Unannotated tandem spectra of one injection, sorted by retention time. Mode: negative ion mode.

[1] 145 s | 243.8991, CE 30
61.9871/1.00 197.9061/0.45 243.8995/0.43 215.9202/0.04 103.9190/0.04 151.9143/0.03

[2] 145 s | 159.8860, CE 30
61.9870/1.00 113.9251/0.63 159.8860/0.47 113.8930/0.03

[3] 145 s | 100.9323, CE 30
100.9324/1.00 60.0162/0.03

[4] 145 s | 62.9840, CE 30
62.9842/1.00 62.9909/0.29

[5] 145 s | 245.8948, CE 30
61.9871/1.00 245.8949/0.44 199.9013/0.39 153.9080/0.02

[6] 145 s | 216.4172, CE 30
213.1411/1.00 188.8942/0.99 124.8904/0.67 213.1662/0.51 170.8838/0.22 54.9681/0.13 55.9080/0.12

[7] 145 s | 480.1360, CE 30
61.9871/1.00

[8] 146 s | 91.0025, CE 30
53.8465/1.00 50.5252/0.99 51.7319/0.95

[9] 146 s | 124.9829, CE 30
61.9872/1.00 75.4213/0.26 105.1543/0.25 50.4050/0.23 50.7751/0.22 54.3791/0.21

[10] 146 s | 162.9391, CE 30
61.9871/1.00 116.9197/0.48 115.9197/0.02

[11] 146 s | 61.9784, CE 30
61.9870/1.00

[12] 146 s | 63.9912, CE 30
63.9913/1.00

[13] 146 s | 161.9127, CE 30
115.9196/1.00 161.9128/0.29 61.9871/0.07

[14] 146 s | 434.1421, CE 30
61.9870/1.00 294.1350/0.19 279.1117/0.06 371.1454/0.03

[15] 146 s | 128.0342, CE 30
128.0343/1.00 62.8612/0.02 70.8918/0.02 89.2522/0.02

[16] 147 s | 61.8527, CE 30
61.9870/1.00

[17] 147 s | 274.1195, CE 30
61.9871/1.00 181.8971/0.03 227.8900/0.03

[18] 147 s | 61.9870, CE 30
61.9870/1.00

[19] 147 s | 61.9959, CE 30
61.9870/1.00

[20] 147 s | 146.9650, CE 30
61.9871/1.00

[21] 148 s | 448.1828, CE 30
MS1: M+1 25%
61.9871/1.00

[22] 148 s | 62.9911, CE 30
62.9842/1.00 62.9908/0.30

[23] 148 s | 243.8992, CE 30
61.9871/1.00 197.9061/0.45 243.8995/0.40 103.9192/0.04 151.9136/0.04 215.9205/0.03 72.9918/0.02

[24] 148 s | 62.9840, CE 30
62.9841/1.00 62.9910/0.31

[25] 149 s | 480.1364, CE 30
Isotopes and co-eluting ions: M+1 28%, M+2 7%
61.9871/1.00

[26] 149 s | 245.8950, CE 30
61.9871/1.00 245.8949/0.45 199.9014/0.42

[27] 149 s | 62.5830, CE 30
61.9870/1.00 62.9840/0.03 62.9911/0.01

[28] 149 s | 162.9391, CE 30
61.9871/1.00 116.9198/0.48

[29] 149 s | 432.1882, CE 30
61.9871/1.00

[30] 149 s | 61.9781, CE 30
61.9870/1.00

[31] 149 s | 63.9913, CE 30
63.9913/1.00

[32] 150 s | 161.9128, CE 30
115.9196/1.00 161.9128/0.26 61.9870/0.07

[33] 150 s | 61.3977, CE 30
61.3959/1.00 61.8528/0.75 61.5797/0.70

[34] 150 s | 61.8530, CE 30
61.9870/1.00

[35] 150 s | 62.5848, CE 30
61.9870/1.00 62.9840/0.03 62.9910/0.01

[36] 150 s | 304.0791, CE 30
61.9871/1.00 211.9006/0.70 257.8940/0.69 165.9074/0.49 241.8988/0.30 213.9164/0.26 195.9054/0.20 154.0497/0.10 149.9124/0.07 92.0497/0.03 103.9192/0.03 211.9239/0.02

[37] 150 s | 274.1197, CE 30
61.9871/1.00 181.8971/0.14 227.8898/0.14 245.9007/0.07

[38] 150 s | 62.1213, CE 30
61.9870/1.00

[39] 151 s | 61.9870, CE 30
61.9871/1.00

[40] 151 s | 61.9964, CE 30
61.9871/1.00

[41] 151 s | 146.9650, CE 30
61.9871/1.00

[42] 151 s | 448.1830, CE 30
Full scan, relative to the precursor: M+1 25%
61.9871/1.00

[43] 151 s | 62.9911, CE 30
62.9841/1.00 62.9909/0.31

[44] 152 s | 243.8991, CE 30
61.9871/1.00 197.9061/0.45 243.8994/0.39 103.9191/0.04 215.9205/0.04 72.9919/0.04 151.9145/0.04

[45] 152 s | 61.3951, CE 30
61.3964/1.00 61.5785/0.37 61.8522/0.19 61.3926/0.16

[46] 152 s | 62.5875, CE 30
61.9870/1.00 62.9840/0.02 62.9911/0.01

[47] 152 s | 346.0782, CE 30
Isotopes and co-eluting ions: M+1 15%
61.9871/1.00

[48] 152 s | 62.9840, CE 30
62.9841/1.00 62.9911/0.31

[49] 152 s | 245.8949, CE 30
61.9871/1.00 245.8949/0.46 199.9014/0.44 213.1407/0.03 153.9077/0.02 63.9914/0.02

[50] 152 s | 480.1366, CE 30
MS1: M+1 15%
61.9871/1.00

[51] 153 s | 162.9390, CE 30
61.9871/1.00 116.9198/0.40

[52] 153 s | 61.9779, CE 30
61.9870/1.00

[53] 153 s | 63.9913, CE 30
63.9913/1.00

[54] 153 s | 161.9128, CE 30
115.9196/1.00 161.9128/0.27 61.9871/0.06

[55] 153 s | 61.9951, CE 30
61.9870/1.00

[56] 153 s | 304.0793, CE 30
61.9871/1.00 211.9007/0.44 165.9073/0.40 257.8942/0.38 241.8990/0.19 213.9165/0.15 195.9055/0.15 154.0504/0.05 149.9123/0.05 103.9193/0.03 92.0494/0.03 286.0396/0.02

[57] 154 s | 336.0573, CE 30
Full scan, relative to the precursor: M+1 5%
61.9871/1.00

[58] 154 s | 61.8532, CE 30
61.9870/1.00

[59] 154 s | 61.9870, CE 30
61.9871/1.00

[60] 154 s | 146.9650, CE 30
61.9871/1.00

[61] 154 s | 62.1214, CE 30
61.9870/1.00

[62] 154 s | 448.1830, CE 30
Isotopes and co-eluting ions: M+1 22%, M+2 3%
61.9870/1.00

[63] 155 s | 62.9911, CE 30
62.9842/1.00 62.9910/0.31

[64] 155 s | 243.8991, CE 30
61.9871/1.00 197.9062/0.44 243.8996/0.42 215.9203/0.04 103.9191/0.04 151.9147/0.03 72.9919/0.02

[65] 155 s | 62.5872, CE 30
61.9870/1.00 62.9840/0.03 62.9911/0.01

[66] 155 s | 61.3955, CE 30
61.3955/1.00 61.8528/0.46 61.5802/0.26 61.4206/0.20

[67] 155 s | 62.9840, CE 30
62.9841/1.00 62.9910/0.30

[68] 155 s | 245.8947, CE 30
61.9871/1.00 199.9014/0.43 245.8949/0.41

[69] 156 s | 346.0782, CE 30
61.9871/1.00 214.2471/0.09

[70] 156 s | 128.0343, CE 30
128.0343/1.00

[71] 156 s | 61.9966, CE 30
61.9870/1.00

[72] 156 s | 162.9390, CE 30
61.9871/1.00 116.9198/0.36

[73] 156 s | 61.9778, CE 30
61.9870/1.00

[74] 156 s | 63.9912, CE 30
63.9913/1.00

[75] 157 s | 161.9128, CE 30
115.9196/1.00 161.9128/0.30 61.9871/0.06

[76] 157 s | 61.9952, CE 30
61.9870/1.00

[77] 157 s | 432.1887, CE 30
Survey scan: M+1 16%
61.9870/1.00

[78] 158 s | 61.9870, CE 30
61.9870/1.00

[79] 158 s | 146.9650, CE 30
61.9871/1.00

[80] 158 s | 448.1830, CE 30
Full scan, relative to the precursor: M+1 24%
61.9871/1.00

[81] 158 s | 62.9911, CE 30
62.9841/1.00 62.9908/0.30

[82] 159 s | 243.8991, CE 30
61.9870/1.00 197.9061/0.43 243.8994/0.39 103.9190/0.04 215.9202/0.04 151.9140/0.03 72.9919/0.03

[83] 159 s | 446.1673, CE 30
61.9871/1.00

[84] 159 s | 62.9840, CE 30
62.9841/1.00 62.9910/0.31

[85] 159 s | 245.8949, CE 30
61.9871/1.00 245.8949/0.43 199.9014/0.40

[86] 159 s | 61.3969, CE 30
61.3958/1.00 61.5802/0.98 61.8519/0.56

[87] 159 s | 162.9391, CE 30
61.9871/1.00 116.9198/0.32

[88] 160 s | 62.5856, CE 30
61.9869/1.00 62.9839/0.03 62.9910/0.01

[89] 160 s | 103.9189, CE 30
103.9191/1.00 103.9402/0.01

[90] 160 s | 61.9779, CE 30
61.9870/1.00

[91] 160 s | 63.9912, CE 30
63.9913/1.00

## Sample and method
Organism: Arabidopsis thaliana
Instrument: Thermo Q Exactive HF hybrid Orbitrap
Material: plant tissue
Method: HILIC amide, negative mode
Data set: Arabidopsis Nit1 knockout metabolomics
